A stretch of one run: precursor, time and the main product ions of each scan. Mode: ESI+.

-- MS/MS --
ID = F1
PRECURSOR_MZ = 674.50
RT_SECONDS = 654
"Product m/z","Rel. Int."
"430.078","41"
"657.350","44"
"659.322","33"
"660.866","86"
"661.373","52"
"663.410","37"
"666.303","41"
"667.273","100"
"668.277","47"
"671.338","36"

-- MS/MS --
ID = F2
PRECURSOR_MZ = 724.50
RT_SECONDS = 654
"Product m/z","Rel. Int."
"184.075","21"
"701.380","28"
"702.402","35"
"703.352","28"
"705.244","100"
"710.388","28"
"715.379","41"
"717.397","17"
"719.248","17"
"719.375","22"

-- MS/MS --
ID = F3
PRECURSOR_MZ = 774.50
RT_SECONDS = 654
"Product m/z","Rel. Int."
"561.264","46"
"590.206","56"
"752.486","61"
"752.901","46"
"753.444","57"
"757.363","100"
"758.232","75"
"759.214","86"
"763.382","50"
"771.348","43"

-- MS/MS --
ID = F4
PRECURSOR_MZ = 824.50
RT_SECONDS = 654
"Product m/z","Rel. Int."
"801.032","52"
"801.415","56"
"802.380","34"
"808.634","26"
"812.524","39"
"813.304","39"
"813.570","39"
"815.409","72"
"817.407","100"
"818.427","33"

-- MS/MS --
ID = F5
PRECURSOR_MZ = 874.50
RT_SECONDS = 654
"Product m/z","Rel. Int."
"470.574","80"
"628.495","62"
"676.392","44"
"702.393","57"
"858.466","54"
"861.460","86"
"861.513","45"
"862.516","63"
"868.544","100"
"872.051","41"

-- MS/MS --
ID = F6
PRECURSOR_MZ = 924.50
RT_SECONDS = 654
"Product m/z","Rel. Int."
"904.507","23"
"905.475","100"
"906.252","20"
"906.483","57"
"908.554","52"
"910.228","21"
"911.497","20"
"917.489","33"
"921.499","40"
"922.498","40"

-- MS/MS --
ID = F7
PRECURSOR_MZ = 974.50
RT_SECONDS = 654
"Product m/z","Rel. Int."
"951.003","64"
"951.490","69"
"961.105","44"
"964.477","54"
"965.514","94"
"967.527","40"
"968.838","45"
"969.487","55"
"972.485","45"
"972.604","100"

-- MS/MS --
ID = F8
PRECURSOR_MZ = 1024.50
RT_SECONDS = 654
"Product m/z","Rel. Int."
"999.632","61"
"1000.794","59"
"1001.045","100"
"1001.289","97"
"1009.529","87"
"1010.541","61"
"1011.549","78"
"1016.615","56"
"1017.578","53"
"1021.566","82"

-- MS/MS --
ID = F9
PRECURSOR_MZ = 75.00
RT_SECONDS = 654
"Product m/z","Rel. Int."
"53.006","8"
"56.050","3"
"59.049","100"
"60.039","2"
"60.051","3"
"61.034","19"
"69.045","9"

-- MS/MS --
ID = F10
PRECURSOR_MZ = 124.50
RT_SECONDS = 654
"Product m/z","Rel. Int."
"58.064","58"
"59.048","63"
"59.072","20"
"65.038","29"
"70.065","37"
"77.036","20"
"84.042","39"
"109.009","36"
"118.086","100"
"121.031","22"

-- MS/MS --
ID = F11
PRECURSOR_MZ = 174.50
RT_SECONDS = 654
"Product m/z","Rel. Int."
"84.960","26"
"88.022","29"
"93.061","28"
"115.053","85"
"135.045","29"
"142.065","35"
"149.022","40"
"162.114","34"
"163.038","49"
"170.060","100"

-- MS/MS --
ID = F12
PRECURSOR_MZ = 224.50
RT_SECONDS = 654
"Product m/z","Rel. Int."
"119.086","14"
"125.016","34"
"149.024","40"
"159.065","22"
"165.054","16"
"177.131","16"
"203.061","100"
"204.066","22"
"205.160","54"
"214.092","13"

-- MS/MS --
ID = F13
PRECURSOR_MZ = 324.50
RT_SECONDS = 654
"Product m/z","Rel. Int."
"111.113","43"
"112.893","88"
"114.892","40"
"187.120","42"
"197.925","55"
"215.118","100"
"237.057","40"
"307.078","51"
"316.147","51"
"317.117","43"

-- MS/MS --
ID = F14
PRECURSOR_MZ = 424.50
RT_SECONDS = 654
"Product m/z","Rel. Int."
"112.895","100"
"177.114","54"
"221.091","58"
"223.086","54"
"295.103","66"
"341.022","78"
"405.265","81"
"407.187","55"
"409.186","78"
"412.282","60"

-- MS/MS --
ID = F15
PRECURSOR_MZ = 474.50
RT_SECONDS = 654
"Product m/z","Rel. Int."
"147.065","29"
"221.084","40"
"341.019","100"
"342.018","28"
"429.089","44"
"430.092","37"
"445.123","96"
"446.120","60"
"462.281","27"
"463.194","30"

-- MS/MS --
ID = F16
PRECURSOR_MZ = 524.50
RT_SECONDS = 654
"Product m/z","Rel. Int."
"281.050","100"
"282.052","31"
"473.213","28"
"496.278","44"
"497.273","35"
"503.112","53"
"504.275","31"
"519.139","35"
"520.322","27"
"521.209","32"

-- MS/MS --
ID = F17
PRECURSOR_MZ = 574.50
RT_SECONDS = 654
"Product m/z","Rel. Int."
"112.892","41"
"551.329","48"
"552.229","62"
"553.260","100"
"555.229","71"
"559.231","46"
"559.345","55"
"565.192","37"
"567.302","97"
"569.270","58"

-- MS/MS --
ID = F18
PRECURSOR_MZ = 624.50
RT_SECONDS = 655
"Product m/z","Rel. Int."
"221.079","19"
"355.068","67"
"356.068","22"
"357.064","16"
"610.177","100"
"611.184","54"
"611.326","25"
"612.191","39"
"613.182","24"
"621.344","22"

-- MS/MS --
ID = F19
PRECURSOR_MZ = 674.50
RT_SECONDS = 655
"Product m/z","Rel. Int."
"355.071","34"
"429.081","51"
"431.091","32"
"653.338","28"
"657.347","45"
"660.865","54"
"661.363","84"
"661.874","34"
"667.302","100"
"668.302","39"

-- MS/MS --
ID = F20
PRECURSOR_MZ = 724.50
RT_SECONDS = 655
"Product m/z","Rel. Int."
"320.712","53"
"701.366","82"
"703.567","69"
"705.239","100"
"705.372","52"
"706.254","87"
"707.255","52"
"710.395","61"
"710.909","57"
"721.375","57"

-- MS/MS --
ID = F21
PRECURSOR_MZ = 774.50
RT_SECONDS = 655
"Product m/z","Rel. Int."
"112.894","41"
"503.099","53"
"758.211","62"
"759.223","100"
"759.349","65"
"759.648","48"
"760.214","97"
"761.381","82"
"764.419","52"
"772.450","52"

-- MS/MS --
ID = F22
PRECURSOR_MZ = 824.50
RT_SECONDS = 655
"Product m/z","Rel. Int."
"800.820","75"
"801.224","34"
"801.345","46"
"810.528","58"
"813.239","36"
"813.493","29"
"817.402","100"
"818.430","29"
"819.360","53"
"820.448","34"

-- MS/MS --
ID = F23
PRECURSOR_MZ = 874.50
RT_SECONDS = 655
"Product m/z","Rel. Int."
"851.466","61"
"856.451","46"
"856.761","69"
"858.355","50"
"858.531","54"
"859.462","69"
"861.426","46"
"863.366","46"
"863.541","46"
"868.518","100"

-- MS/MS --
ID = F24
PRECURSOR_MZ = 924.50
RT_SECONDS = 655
"Product m/z","Rel. Int."
"901.581","63"
"903.503","93"
"905.468","67"
"905.514","77"
"906.512","63"
"907.475","100"
"909.874","66"
"914.497","80"
"919.972","60"
"921.491","67"

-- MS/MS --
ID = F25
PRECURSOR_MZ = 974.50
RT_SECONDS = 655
"Product m/z","Rel. Int."
"951.001","38"
"951.489","96"
"961.483","39"
"961.976","39"
"963.472","100"
"965.497","66"
"965.538","49"
"966.164","44"
"971.949","34"
"972.610","34"

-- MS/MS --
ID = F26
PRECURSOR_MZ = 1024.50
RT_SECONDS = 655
"Product m/z","Rel. Int."
"1000.790","70"
"1001.033","99"
"1001.286","100"
"1001.536","67"
"1001.786","50"
"1009.550","60"
"1010.544","51"
"1011.293","49"
"1021.554","44"
"1022.557","46"

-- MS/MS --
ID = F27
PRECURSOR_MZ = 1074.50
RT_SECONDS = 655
"Product m/z","Rel. Int."
"1051.567","100"
"1051.826","67"
"1052.079","58"
"1052.331","65"
"1054.571","45"
"1055.531","38"
"1061.318","34"
"1061.565","31"
"1062.820","34"
"1066.494","36"

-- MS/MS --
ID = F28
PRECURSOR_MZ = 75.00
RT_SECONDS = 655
"Product m/z","Rel. Int."
"51.026","6"
"53.002","18"
"57.034","4"
"59.050","100"
"60.053","7"
"60.081","4"
"61.029","11"
"69.046","5"
"70.061","5"

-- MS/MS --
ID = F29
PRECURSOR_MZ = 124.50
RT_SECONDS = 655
"Product m/z","Rel. Int."
"58.066","40"
"59.049","43"
"65.040","14"
"72.080","13"
"74.065","13"
"86.099","12"
"93.057","11"
"118.087","100"
"121.031","20"
"121.093","15"

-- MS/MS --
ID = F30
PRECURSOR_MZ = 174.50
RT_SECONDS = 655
"Product m/z","Rel. Int."
"93.073","26"
"115.054","60"
"135.043","47"
"135.098","25"
"142.067","29"
"149.022","39"
"156.081","34"
"159.115","25"
"170.058","100"
"171.099","28"

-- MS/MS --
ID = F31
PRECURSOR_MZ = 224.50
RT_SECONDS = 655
"Product m/z","Rel. Int."
"125.016","27"
"146.061","23"
"149.024","48"
"159.066","28"
"161.096","19"
"195.120","21"
"203.061","100"
"204.141","23"
"205.160","49"
"220.185","19"

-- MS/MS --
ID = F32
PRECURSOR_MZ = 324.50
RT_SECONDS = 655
"Product m/z","Rel. Int."
"112.892","81"
"183.102","55"
"215.125","93"
"301.142","44"
"309.226","100"
"310.234","42"
"311.279","42"
"316.320","45"
"318.109","39"
"321.891","51"

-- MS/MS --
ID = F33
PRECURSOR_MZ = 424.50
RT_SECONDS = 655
"Product m/z","Rel. Int."
"112.894","100"
"114.892","67"
"133.085","56"
"149.028","62"
"221.085","72"
"281.055","84"
"295.106","59"
"302.753","56"
"415.252","74"
"416.279","74"

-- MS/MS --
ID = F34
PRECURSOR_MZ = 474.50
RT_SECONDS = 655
"Product m/z","Rel. Int."
"207.030","26"
"221.084","37"
"281.051","34"
"341.019","100"
"342.016","34"
"369.129","47"
"429.088","60"
"445.121","92"
"446.116","44"
"447.113","36"

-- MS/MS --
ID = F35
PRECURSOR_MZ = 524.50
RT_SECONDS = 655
"Product m/z","Rel. Int."
"187.114","23"
"203.101","31"
"269.194","23"
"281.048","100"
"489.215","27"
"496.270","29"
"503.302","23"
"505.220","30"
"514.300","22"
"520.143","30"

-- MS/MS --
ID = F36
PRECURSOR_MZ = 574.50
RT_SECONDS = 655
"Product m/z","Rel. Int."
"112.894","37"
"551.338","68"
"552.239","94"
"552.346","43"
"553.203","34"
"553.302","100"
"567.279","66"
"568.325","35"
"569.302","75"
"571.268","75"

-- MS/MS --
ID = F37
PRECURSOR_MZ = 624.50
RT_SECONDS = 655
"Product m/z","Rel. Int."
"355.065","57"
"356.072","25"
"610.180","100"
"611.186","54"
"611.343","24"
"612.172","45"
"613.185","26"
"613.322","54"
"614.322","14"
"621.354","21"

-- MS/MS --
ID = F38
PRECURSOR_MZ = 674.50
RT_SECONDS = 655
"Product m/z","Rel. Int."
"355.072","42"
"429.093","59"
"430.091","25"
"655.316","38"
"657.315","23"
"660.885","44"
"661.376","79"
"667.281","100"
"668.296","66"
"672.364","39"

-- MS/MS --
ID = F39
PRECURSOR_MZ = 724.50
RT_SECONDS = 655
"Product m/z","Rel. Int."
"629.409","26"
"705.242","23"
"706.236","33"
"706.426","26"
"709.409","25"
"710.409","100"
"710.908","82"
"711.405","72"
"713.325","65"
"714.393","21"

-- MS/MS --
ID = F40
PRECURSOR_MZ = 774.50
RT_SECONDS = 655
"Product m/z","Rel. Int."
"503.108","64"
"751.333","65"
"752.907","57"
"755.377","78"
"757.356","65"
"757.417","52"
"758.363","100"
"760.208","96"
"762.406","66"
"771.335","92"

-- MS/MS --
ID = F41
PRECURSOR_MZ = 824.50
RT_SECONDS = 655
"Product m/z","Rel. Int."
"797.449","43"
"801.031","54"
"801.420","100"
"801.925","52"
"805.633","41"
"809.426","46"
"815.391","52"
"817.435","77"
"819.432","39"
"821.524","39"

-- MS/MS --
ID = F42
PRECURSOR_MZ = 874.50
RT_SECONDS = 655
"Product m/z","Rel. Int."
"598.486","16"
"851.470","28"
"853.280","25"
"859.450","15"
"861.454","100"
"862.508","33"
"863.437","12"
"865.712","12"
"868.432","25"
"871.520","12"

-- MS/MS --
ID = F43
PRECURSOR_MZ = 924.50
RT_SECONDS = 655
"Product m/z","Rel. Int."
"810.286","55"
"905.445","61"
"905.505","96"
"907.014","76"
"908.231","100"
"909.242","65"
"918.283","54"
"918.499","69"
"919.479","100"
"922.005","81"

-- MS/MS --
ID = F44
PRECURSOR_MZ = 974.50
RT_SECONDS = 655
"Product m/z","Rel. Int."
"856.232","39"
"950.515","55"
"950.774","23"
"951.010","32"
"951.496","39"
"954.575","32"
"957.038","35"
"960.620","28"
"965.528","100"
"972.571","33"

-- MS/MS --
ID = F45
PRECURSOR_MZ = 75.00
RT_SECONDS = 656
"Product m/z","Rel. Int."
"51.021","4"
"53.003","14"
"53.039","7"
"56.060","4"
"59.050","100"
"60.048","7"
"60.080","7"
"61.044","10"
"68.051","3"
"69.045","11"

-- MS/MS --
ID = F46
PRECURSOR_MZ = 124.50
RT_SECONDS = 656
"Product m/z","Rel. Int."
"57.069","19"
"58.066","79"
"59.050","74"
"65.039","20"
"74.061","20"
"102.019","21"
"109.012","22"
"114.094","22"
"118.087","100"
"121.032","42"

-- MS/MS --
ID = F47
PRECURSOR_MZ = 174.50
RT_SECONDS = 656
"Product m/z","Rel. Int."
"115.053","32"
"130.085","47"
"142.061","36"
"149.025","45"
"159.078","58"
"162.116","40"
"163.040","32"
"170.060","100"
"170.093","39"
"171.146","54"

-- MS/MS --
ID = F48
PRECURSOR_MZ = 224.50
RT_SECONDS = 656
"Product m/z","Rel. Int."
"114.892","22"
"125.015","31"
"149.022","34"
"156.093","17"
"159.063","33"
"177.127","20"
"203.060","100"
"205.159","35"
"217.108","20"
"220.179","26"

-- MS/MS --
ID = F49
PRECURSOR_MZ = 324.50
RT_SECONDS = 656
"Product m/z","Rel. Int."
"112.898","100"
"152.066","41"
"185.105","61"
"201.050","47"
"207.046","48"
"215.121","100"
"225.108","57"
"241.162","73"
"257.072","68"
"311.303","42"

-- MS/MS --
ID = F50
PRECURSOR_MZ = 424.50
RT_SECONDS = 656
"Product m/z","Rel. Int."
"112.896","100"
"114.894","65"
"149.027","52"
"185.116","75"
"221.087","90"
"222.083","50"
"409.196","95"
"411.214","79"
"412.277","48"
"417.175","71"

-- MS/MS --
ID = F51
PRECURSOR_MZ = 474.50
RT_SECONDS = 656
"Product m/z","Rel. Int."
"207.033","27"
"341.019","100"
"342.011","41"
"369.118","38"
"370.123","24"
"429.084","59"
"445.120","99"
"446.126","39"
"453.208","24"
"462.277","29"

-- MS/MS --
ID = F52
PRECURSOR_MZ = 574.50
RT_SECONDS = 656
"Product m/z","Rel. Int."
"551.236","62"
"552.236","100"
"554.240","41"
"555.281","65"
"556.271","65"
"566.352","36"
"567.321","84"
"569.302","60"
"569.380","36"
"572.249","93"

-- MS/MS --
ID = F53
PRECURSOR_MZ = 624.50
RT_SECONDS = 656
"Product m/z","Rel. Int."
"221.084","28"
"355.066","78"
"356.069","32"
"357.071","28"
"610.189","100"
"611.182","82"
"611.330","25"
"612.191","37"
"613.191","20"
"613.335","30"

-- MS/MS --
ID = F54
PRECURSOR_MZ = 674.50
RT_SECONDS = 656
"Product m/z","Rel. Int."
"341.015","68"
"355.074","67"
"429.094","100"
"430.086","46"
"653.339","43"
"657.328","83"
"660.863","86"
"667.281","59"
"668.326","52"
"669.327","62"

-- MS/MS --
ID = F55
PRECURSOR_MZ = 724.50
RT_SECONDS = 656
"Product m/z","Rel. Int."
"630.405","13"
"701.366","21"
"702.369","16"
"705.218","20"
"708.385","16"
"710.408","82"
"710.907","100"
"711.407","34"
"712.418","17"
"721.383","14"

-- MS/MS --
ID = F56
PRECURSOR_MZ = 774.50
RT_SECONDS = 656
"Product m/z","Rel. Int."
"757.390","55"
"757.440","48"
"758.232","100"
"758.377","52"
"759.237","69"
"760.220","62"
"768.467","80"
"769.343","55"
"769.472","42"
"771.383","94"

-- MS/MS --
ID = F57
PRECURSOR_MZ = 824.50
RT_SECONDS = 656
"Product m/z","Rel. Int."
"778.951","46"
"800.826","62"
"801.048","35"
"801.240","31"
"801.446","66"
"805.820","39"
"808.831","31"
"809.440","43"
"813.352","35"
"817.435","100"

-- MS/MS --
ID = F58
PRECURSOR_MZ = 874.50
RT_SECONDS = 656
"Product m/z","Rel. Int."
"604.460","42"
"644.465","60"
"850.431","82"
"856.434","40"
"859.529","53"
"861.465","100"
"863.479","46"
"867.525","40"
"868.484","80"
"868.566","66"

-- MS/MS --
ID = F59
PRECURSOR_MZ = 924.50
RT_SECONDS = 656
"Product m/z","Rel. Int."
"810.289","36"
"904.264","38"
"905.482","57"
"906.480","100"
"913.327","26"
"913.870","21"
"918.447","34"
"920.480","21"
"921.487","43"
"922.528","21"

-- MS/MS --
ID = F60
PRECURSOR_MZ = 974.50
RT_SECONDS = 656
"Product m/z","Rel. Int."
"373.222","37"
"938.050","62"
"947.494","37"
"950.574","94"
"951.014","56"
"951.512","100"
"952.482","37"
"953.533","38"
"965.511","60"
"972.597","79"

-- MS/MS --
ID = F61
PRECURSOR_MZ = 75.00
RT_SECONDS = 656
"Product m/z","Rel. Int."
"53.003","18"
"53.038","3"
"55.055","5"
"56.050","2"
"58.866","5"
"59.050","100"
"60.081","4"
"61.028","4"
"69.044","13"

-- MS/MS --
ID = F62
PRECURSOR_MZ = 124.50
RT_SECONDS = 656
"Product m/z","Rel. Int."
"58.035","13"
"58.065","64"
"59.050","48"
"65.039","21"
"84.046","21"
"84.957","18"
"91.057","18"
"109.076","18"
"118.086","100"
"121.032","16"

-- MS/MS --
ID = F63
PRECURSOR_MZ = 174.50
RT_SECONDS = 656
"Product m/z","Rel. Int."
"84.959","60"
"115.053","53"
"120.079","47"
"135.043","45"
"149.021","100"
"159.080","45"
"162.112","49"
"163.041","58"
"170.060","94"
"170.098","50"

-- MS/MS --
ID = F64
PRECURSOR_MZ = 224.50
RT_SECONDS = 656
"Product m/z","Rel. Int."
"125.015","23"
"149.022","39"
"159.063","26"
"177.053","14"
"203.061","100"
"204.065","18"
"205.158","24"
"206.174","13"
"217.110","13"
"219.171","18"

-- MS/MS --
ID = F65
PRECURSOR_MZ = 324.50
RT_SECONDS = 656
"Product m/z","Rel. Int."
"112.895","100"
"114.896","50"
"201.044","79"
"215.117","85"
"245.078","63"
"267.204","65"
"307.256","55"
"315.139","87"
"317.112","64"
"321.152","80"

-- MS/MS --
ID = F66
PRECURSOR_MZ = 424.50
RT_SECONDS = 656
"Product m/z","Rel. Int."
"112.896","85"
"133.085","54"
"147.066","46"
"171.134","54"
"221.081","57"
"281.052","47"
"295.102","100"
"341.019","46"
"405.200","53"
"415.258","81"

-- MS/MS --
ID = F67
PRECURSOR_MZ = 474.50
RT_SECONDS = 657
"Product m/z","Rel. Int."
"207.029","35"
"221.083","37"
"341.017","100"
"429.087","85"
"445.117","96"
"446.121","53"
"447.108","48"
"464.273","44"
"471.194","53"
"472.230","32"

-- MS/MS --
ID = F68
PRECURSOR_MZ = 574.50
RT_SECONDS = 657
"Product m/z","Rel. Int."
"552.234","100"
"553.223","27"
"557.156","41"
"565.223","27"
"566.313","29"
"567.154","37"
"567.317","67"
"568.322","45"
"569.287","29"
"570.291","25"

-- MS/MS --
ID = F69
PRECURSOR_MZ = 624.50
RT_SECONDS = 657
"Product m/z","Rel. Int."
"221.081","30"
"355.070","72"
"356.070","27"
"610.186","100"
"611.187","66"
"611.336","32"
"612.175","51"
"613.178","18"
"613.300","30"
"614.187","19"

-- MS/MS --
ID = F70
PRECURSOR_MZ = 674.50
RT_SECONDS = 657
"Product m/z","Rel. Int."
"341.014","100"
"355.073","58"
"429.090","77"
"656.305","52"
"657.356","56"
"660.871","66"
"661.368","96"
"668.317","50"
"669.356","87"
"671.349","60"

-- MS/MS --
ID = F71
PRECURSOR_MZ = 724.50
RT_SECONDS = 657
"Product m/z","Rel. Int."
"605.322","15"
"629.399","14"
"630.431","14"
"702.374","15"
"710.407","100"
"710.902","89"
"711.408","34"
"711.909","15"
"721.402","15"
"721.905","22"

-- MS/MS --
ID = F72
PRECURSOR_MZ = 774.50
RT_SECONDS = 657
"Product m/z","Rel. Int."
"114.891","41"
"503.116","44"
"630.469","41"
"752.906","45"
"758.228","82"
"758.428","36"
"759.232","100"
"760.216","36"
"761.229","91"
"761.330","46"

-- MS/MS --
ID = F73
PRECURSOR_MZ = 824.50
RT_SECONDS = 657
"Product m/z","Rel. Int."
"373.215","46"
"779.438","43"
"801.032","61"
"801.430","65"
"801.636","39"
"805.635","43"
"809.239","52"
"809.441","83"
"811.428","74"
"815.409","100"

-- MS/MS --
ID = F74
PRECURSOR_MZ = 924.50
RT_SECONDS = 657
"Product m/z","Rel. Int."
"903.508","45"
"903.752","45"
"905.481","99"
"906.295","45"
"908.457","96"
"913.131","43"
"915.437","40"
"919.483","100"
"921.496","63"
"921.994","51"

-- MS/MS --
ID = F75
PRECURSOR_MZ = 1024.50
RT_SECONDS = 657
"Product m/z","Rel. Int."
"1000.789","77"
"1001.035","95"
"1001.291","100"
"1001.541","54"
"1001.790","40"
"1010.788","54"
"1011.039","72"
"1011.292","85"
"1011.539","70"
"1011.793","43"

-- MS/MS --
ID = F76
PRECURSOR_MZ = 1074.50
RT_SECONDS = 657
"Product m/z","Rel. Int."
"1051.571","64"
"1051.829","51"
"1052.100","60"
"1052.334","51"
"1052.599","43"
"1053.580","100"
"1061.843","32"
"1062.534","47"
"1064.120","29"
"1066.556","31"

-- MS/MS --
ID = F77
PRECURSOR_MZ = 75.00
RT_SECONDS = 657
"Product m/z","Rel. Int."
"51.024","5"
"53.004","20"
"53.042","5"
"56.049","5"
"59.050","100"
"60.083","8"
"61.029","8"
"61.038","22"
"69.041","10"
"70.063","17"

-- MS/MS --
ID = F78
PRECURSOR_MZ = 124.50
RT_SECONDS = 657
"Product m/z","Rel. Int."
"58.063","52"
"59.049","41"
"65.039","30"
"70.066","16"
"72.079","16"
"93.061","28"
"104.111","14"
"114.092","12"
"118.085","100"
"121.027","19"

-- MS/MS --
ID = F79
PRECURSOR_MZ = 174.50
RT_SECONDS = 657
"Product m/z","Rel. Int."
"70.064","59"
"84.081","47"
"84.958","55"
"115.052","58"
"116.069","100"
"135.100","51"
"149.024","75"
"161.092","52"
"170.060","89"
"171.065","58"

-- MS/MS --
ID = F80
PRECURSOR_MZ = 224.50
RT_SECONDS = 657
"Product m/z","Rel. Int."
"121.063","18"
"125.015","23"
"149.024","51"
"159.064","27"
"188.069","14"
"203.062","100"
"205.157","55"
"217.118","14"
"219.176","29"
"220.185","16"

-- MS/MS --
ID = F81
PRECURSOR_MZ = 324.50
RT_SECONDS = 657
"Product m/z","Rel. Int."
"111.115","43"
"112.895","100"
"114.894","36"
"117.054","48"
"124.979","38"
"169.105","42"
"197.932","45"
"199.168","36"
"283.166","43"
"307.184","45"

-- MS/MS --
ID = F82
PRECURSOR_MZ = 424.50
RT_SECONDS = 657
"Product m/z","Rel. Int."
"112.894","50"
"149.024","59"
"295.103","41"
"297.094","38"
"318.723","36"
"342.011","43"
"398.772","41"
"401.172","100"
"409.182","47"
"412.290","72"

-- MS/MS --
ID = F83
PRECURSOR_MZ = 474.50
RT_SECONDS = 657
"Product m/z","Rel. Int."
"221.084","40"
"295.105","27"
"341.021","100"
"342.023","34"
"429.091","91"
"430.097","27"
"445.128","78"
"446.119","40"
"462.150","30"
"462.281","34"

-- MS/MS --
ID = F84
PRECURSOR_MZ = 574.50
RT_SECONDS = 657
"Product m/z","Rel. Int."
"221.085","26"
"551.230","43"
"551.341","25"
"555.247","33"
"557.286","25"
"558.248","33"
"565.256","58"
"567.305","94"
"568.321","48"
"569.296","100"

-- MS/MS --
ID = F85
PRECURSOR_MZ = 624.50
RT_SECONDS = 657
"Product m/z","Rel. Int."
"221.078","18"
"355.068","62"
"356.077","17"
"609.306","20"
"610.189","100"
"611.190","41"
"611.340","35"
"612.190","56"
"613.322","22"
"621.352","20"

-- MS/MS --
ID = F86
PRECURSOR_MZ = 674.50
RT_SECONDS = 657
"Product m/z","Rel. Int."
"341.019","64"
"429.081","39"
"655.367","50"
"657.245","31"
"657.364","70"
"660.878","68"
"661.385","100"
"667.300","33"
"669.317","67"
"671.354","46"

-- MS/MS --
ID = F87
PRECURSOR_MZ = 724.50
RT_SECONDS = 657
"Product m/z","Rel. Int."
"701.400","27"
"705.248","23"
"708.427","19"
"710.406","96"
"710.908","100"
"711.414","34"
"711.909","16"
"715.355","19"
"721.896","22"
"722.368","16"

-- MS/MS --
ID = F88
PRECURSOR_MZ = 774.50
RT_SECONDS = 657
"Product m/z","Rel. Int."
"235.116","32"
"751.461","38"
"758.240","100"
"759.232","78"
"760.379","32"
"761.221","32"
"761.427","71"
"766.415","39"
"768.361","45"
"771.368","39"

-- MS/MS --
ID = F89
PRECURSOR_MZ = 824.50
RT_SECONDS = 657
"Product m/z","Rel. Int."
"801.032","55"
"801.236","64"
"801.451","77"
"805.628","83"
"809.032","100"
"809.234","98"
"815.090","72"
"816.821","67"
"817.405","95"
"819.448","64"

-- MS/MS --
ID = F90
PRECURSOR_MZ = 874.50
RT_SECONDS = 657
"Product m/z","Rel. Int."
"824.428","53"
"851.502","63"
"853.381","68"
"853.881","54"
"856.565","81"
"859.346","54"
"861.448","100"
"863.466","54"
"867.470","54"
"868.503","54"

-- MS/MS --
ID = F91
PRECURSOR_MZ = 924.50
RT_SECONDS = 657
"Product m/z","Rel. Int."
"902.465","68"
"905.473","100"
"906.515","90"
"907.468","48"
"908.604","56"
"914.527","49"
"917.542","39"
"918.490","37"
"918.858","37"
"921.501","88"

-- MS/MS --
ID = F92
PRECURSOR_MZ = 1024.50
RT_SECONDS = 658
"Product m/z","Rel. Int."
"1000.782","79"
"1001.039","77"
"1001.284","71"
"1001.536","62"
"1010.782","47"
"1011.033","73"
"1011.287","100"
"1011.550","54"
"1011.798","43"
"1021.036","35"

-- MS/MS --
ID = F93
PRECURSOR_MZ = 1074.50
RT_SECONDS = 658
"Product m/z","Rel. Int."
"1051.581","74"
"1051.829","68"
"1052.088","100"
"1052.335","60"
"1053.591","71"
"1055.561","77"
"1061.817","43"
"1062.291","54"
"1065.602","43"
"1071.580","48"

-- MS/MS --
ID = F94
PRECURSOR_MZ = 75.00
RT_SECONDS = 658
"Product m/z","Rel. Int."
"50.015","3"
"53.001","11"
"53.038","3"
"55.052","3"
"58.033","4"
"59.048","100"
"60.044","10"
"60.081","5"
"61.035","10"
"70.060","3"

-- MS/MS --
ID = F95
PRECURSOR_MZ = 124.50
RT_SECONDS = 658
"Product m/z","Rel. Int."
"58.067","40"
"59.050","67"
"65.040","14"
"71.057","16"
"73.065","15"
"84.963","20"
"93.054","17"
"118.087","100"
"119.074","16"
"121.030","30"

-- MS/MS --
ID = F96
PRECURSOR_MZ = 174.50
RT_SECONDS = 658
"Product m/z","Rel. Int."
"70.065","30"
"115.052","45"
"130.085","43"
"133.100","56"
"143.117","30"
"149.024","56"
"161.097","34"
"162.114","41"
"163.037","29"
"170.062","100"

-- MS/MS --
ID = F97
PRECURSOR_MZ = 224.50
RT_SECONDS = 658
"Product m/z","Rel. Int."
"125.017","28"
"149.024","53"
"159.065","24"
"203.061","100"
"204.061","13"
"205.161","31"
"206.167","20"
"217.114","12"
"219.173","15"
"220.180","13"

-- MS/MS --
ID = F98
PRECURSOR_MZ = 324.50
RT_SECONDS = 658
"Product m/z","Rel. Int."
"112.893","85"
"151.097","80"
"171.146","85"
"191.094","100"
"199.166","77"
"209.128","79"
"215.124","80"
"253.096","69"
"308.197","89"
"319.144","78"

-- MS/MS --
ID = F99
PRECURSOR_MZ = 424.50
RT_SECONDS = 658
"Product m/z","Rel. Int."
"112.895","83"
"114.893","44"
"207.032","57"
"295.107","100"
"318.728","45"
"401.289","62"
"409.185","63"
"409.220","69"
"412.280","46"
"413.243","46"

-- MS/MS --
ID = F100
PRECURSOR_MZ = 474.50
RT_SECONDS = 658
"Product m/z","Rel. Int."
"221.083","40"
"341.017","100"
"342.023","40"
"343.011","36"
"370.121","31"
"429.081","64"
"430.093","33"
"445.124","92"
"446.122","47"
"459.191","31"

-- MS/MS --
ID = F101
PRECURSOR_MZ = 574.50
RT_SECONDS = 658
"Product m/z","Rel. Int."
"112.895","55"
"534.259","41"
"551.330","64"
"555.291","92"
"556.243","49"
"562.367","50"
"563.279","35"
"567.314","83"
"568.314","78"
"571.264","100"

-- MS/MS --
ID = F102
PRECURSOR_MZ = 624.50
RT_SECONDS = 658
"Product m/z","Rel. Int."
"221.086","23"
"355.065","71"
"356.075","23"
"607.285","27"
"610.183","100"
"611.187","35"
"611.324","41"
"612.188","32"
"612.336","21"
"613.327","29"

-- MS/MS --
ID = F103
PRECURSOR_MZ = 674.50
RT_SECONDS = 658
"Product m/z","Rel. Int."
"341.014","54"
"355.068","37"
"429.091","42"
"655.385","63"
"657.344","59"
"660.872","100"
"661.369","59"
"669.354","69"
"671.348","41"
"672.375","41"

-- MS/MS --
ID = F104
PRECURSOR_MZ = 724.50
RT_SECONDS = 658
"Product m/z","Rel. Int."
"701.386","22"
"704.556","24"
"705.242","22"
"708.436","22"
"710.407","100"
"710.907","96"
"713.366","24"
"719.277","11"
"721.905","17"
"722.429","11"

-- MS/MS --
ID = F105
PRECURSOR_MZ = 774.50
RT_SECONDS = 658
"Product m/z","Rel. Int."
"112.897","35"
"281.053","43"
"752.487","52"
"756.475","35"
"757.347","91"
"758.214","100"
"759.033","35"
"759.240","52"
"760.272","52"
"772.232","44"

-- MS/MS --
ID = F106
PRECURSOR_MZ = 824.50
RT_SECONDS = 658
"Product m/z","Rel. Int."
"800.826","70"
"801.031","95"
"801.432","50"
"805.447","61"
"805.634","57"
"808.826","73"
"809.042","50"
"815.401","46"
"816.778","48"
"817.438","100"

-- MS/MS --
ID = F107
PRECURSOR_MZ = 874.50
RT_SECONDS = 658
"Product m/z","Rel. Int."
"705.345","17"
"798.489","21"
"854.571","24"
"859.370","52"
"859.497","52"
"861.466","100"
"864.395","28"
"866.651","19"
"870.572","19"
"871.147","19"

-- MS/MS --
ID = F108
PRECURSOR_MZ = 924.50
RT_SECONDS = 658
"Product m/z","Rel. Int."
"901.437","48"
"903.401","48"
"904.481","100"
"907.213","48"
"912.535","79"
"914.120","52"
"919.502","61"
"921.512","58"
"921.992","55"
"922.518","65"

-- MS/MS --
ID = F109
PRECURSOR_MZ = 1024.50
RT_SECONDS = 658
"Product m/z","Rel. Int."
"1000.789","59"
"1001.040","67"
"1001.288","91"
"1001.540","47"
"1010.801","49"
"1011.037","84"
"1011.295","100"
"1011.548","61"
"1011.792","60"
"1021.553","33"

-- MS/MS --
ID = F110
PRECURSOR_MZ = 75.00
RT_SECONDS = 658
"Product m/z","Rel. Int."
"53.003","24"
"55.056","7"
"57.034","5"
"57.058","5"
"58.067","4"
"59.050","100"
"60.047","10"
"60.086","5"
"61.033","18"
"69.046","13"

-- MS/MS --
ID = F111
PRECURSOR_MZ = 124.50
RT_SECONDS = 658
"Product m/z","Rel. Int."
"58.065","25"
"59.049","80"
"70.066","12"
"73.064","14"
"74.068","10"
"81.071","14"
"93.063","12"
"118.086","100"
"121.052","14"
"122.097","12"

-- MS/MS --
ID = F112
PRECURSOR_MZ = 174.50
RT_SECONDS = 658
"Product m/z","Rel. Int."
"112.897","63"
"115.056","89"
"120.081","57"
"121.102","53"
"149.024","100"
"162.109","88"
"163.042","85"
"169.090","53"
"170.061","71"
"171.150","65"

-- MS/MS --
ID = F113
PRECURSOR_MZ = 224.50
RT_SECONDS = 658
"Product m/z","Rel. Int."
"125.015","22"
"149.024","47"
"159.067","20"
"165.057","14"
"203.062","100"
"204.069","21"
"205.158","66"
"214.092","15"
"217.115","30"
"220.181","25"

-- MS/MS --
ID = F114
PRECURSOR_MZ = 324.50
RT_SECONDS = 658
"Product m/z","Rel. Int."
"125.094","64"
"133.083","59"
"152.065","67"
"187.114","52"
"219.029","62"
"286.235","75"
"305.091","100"
"312.211","79"
"313.263","68"
"319.136","86"

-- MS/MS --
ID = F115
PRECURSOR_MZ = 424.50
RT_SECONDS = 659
"Product m/z","Rel. Int."
"112.895","53"
"114.891","49"
"133.088","38"
"221.084","43"
"223.073","40"
"295.099","43"
"407.159","56"
"409.173","100"
"412.279","54"
"415.194","44"

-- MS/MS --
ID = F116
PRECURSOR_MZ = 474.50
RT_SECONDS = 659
"Product m/z","Rel. Int."
"147.066","42"
"221.086","42"
"281.051","40"
"341.014","100"
"342.019","42"
"429.089","81"
"431.089","39"
"445.125","94"
"446.120","64"
"447.123","38"

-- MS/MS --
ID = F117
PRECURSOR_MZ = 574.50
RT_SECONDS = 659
"Product m/z","Rel. Int."
"112.894","67"
"133.085","24"
"215.135","25"
"304.746","27"
"551.246","42"
"551.338","27"
"553.217","25"
"567.321","50"
"569.300","100"
"571.182","23"

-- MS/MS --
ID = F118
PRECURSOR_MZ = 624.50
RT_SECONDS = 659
"Product m/z","Rel. Int."
"221.087","23"
"355.068","60"
"356.074","30"
"357.067","19"
"610.185","100"
"611.182","63"
"611.336","30"
"612.177","50"
"613.176","14"
"614.186","24"

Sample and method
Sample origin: Homo sapiens
Mass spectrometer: TripleTOF 5600+
Sample: clinical group: NASH without carcinoma; material: serum; method: SWATH positive mode
Title: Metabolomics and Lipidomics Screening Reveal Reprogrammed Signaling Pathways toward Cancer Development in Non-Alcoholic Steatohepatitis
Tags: NASH, HCC, Cancer, Metabolomics
